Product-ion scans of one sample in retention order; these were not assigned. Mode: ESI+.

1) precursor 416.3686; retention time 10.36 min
416.3702=21 373.3165=1 205.1248=3 191.1085=15
178.1009=2 177.0911=7 173.1013=1 164.0834=2
163.0788=3 153.0822=1 152.0825=12 151.0768=100
150.0694=22 137.0615=2 135.0829=2 123.0803=2
122.0738=2 108.0561=1 107.0492=2

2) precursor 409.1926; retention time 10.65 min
393.3504=57 157.1001=60 135.1180=50 121.1019=47
107.0864=46 81.0718=100

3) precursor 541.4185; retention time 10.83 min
538.4632=3 521.5172=3 520.5121=3 502.5013=1
496.4412=2 495.4482=2 377.1828=1 351.1518=2
349.1623=2 313.2760=2 283.2869=5 282.2831=15
266.2779=3 265.2742=26 264.2719=100 264.2045=1
257.2156=1 256.2705=3 253.2748=2 252.2720=13
236.2409=12 95.0854=4

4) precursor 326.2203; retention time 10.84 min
279.9095=27 263.8901=28 261.8965=51 256.8917=45
253.9096=16 251.9123=47 243.8871=19 240.8781=12
238.8822=54 235.8978=33 234.9023=13 233.9027=100
230.8937=17 228.8973=30 220.8721=18 217.8902=12
215.8915=14 210.8856=20 174.9923=15 118.9686=16
116.9728=22 115.9655=15

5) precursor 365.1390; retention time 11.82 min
365.1406=100 243.1011=13

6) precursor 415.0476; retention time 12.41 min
283.0277=22 281.0309=3 265.0128=5 257.0090=4
239.9984=2 238.9998=13 237.0130=2 230.9905=5
220.9898=5 212.9850=8 210.9861=2 195.0104=8
194.9734=3 176.9981=5 168.9932=7 150.9818=11
150.0639=6 149.0600=100 105.0332=25 95.0486=2

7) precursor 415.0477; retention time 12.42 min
343.0164=3 284.0282=3 283.0282=36 266.9909=2
265.0144=6 257.0145=5 240.0063=4 239.0011=13
230.9955=5 213.9910=3 212.9844=15 197.0144=3
195.0100=9 194.9723=4 168.9969=6 150.9846=17
150.0638=9 149.0598=100 106.0384=4 105.0329=41
95.0504=3

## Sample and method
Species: Homo sapiens
Mass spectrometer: maXis
Preparation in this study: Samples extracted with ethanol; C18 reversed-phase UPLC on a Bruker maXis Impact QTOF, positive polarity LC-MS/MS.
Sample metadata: method: C18 RP-UPLC maXis Impact positive mode; clinical group: healthy late preterm infant; material: feces
Repository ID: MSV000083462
